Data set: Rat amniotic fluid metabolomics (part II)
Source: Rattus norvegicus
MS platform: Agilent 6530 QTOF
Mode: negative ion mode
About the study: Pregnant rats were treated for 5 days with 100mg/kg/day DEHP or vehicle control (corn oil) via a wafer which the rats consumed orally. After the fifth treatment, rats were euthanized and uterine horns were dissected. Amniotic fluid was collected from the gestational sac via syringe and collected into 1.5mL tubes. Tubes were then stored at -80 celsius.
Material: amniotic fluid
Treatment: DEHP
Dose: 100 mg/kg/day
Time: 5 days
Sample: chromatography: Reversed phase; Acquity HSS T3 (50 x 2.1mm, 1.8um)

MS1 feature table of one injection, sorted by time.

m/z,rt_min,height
146.934,17.61,1.3e3
229.877,17.61,1.1e3
508.875,17.61,8.6e2
417.225,17.66,1.6e3
269.840,17.66,9.2e2
385.216,17.66,9.4e2
229.873,17.66,8.9e2
288.618,17.68,9.5e2
361.164,17.70,1.7e3
132.944,17.70,8.5e2
173.926,17.71,1.3e3
180.899,17.71,9.2e2
207.930,17.73,1.2e3
119.943,17.75,8.4e2
129.973,17.77,9.4e2
152.979,17.80,1.4e3
239.901,17.80,8.9e2
368.889,17.83,9.1e2
300.904,17.84,9.2e2
306.924,17.84,9.1e2
217.865,17.85,1.2e3
508.874,17.86,9.2e2
239.904,17.87,9.2e2
269.842,17.88,1.1e3
269.839,17.89,8.9e2
238.931,17.90,1.2e3
233.862,17.91,1.3e3
294.882,17.91,9.2e2
128.952,17.93,9.0e2
136.892,17.94,9.0e2
279.867,17.95,1.4e3
280.621,17.95,1.3e3
235.857,17.95,8.4e2
224.062,17.96,1.5e3
281.863,17.96,1.0e3
178.965,17.97,1.1e3
525.343,17.98,1.7e3
215.165,17.98,1.7e3
149.993,17.99,2.5e3
243.159,17.99,1.5e3
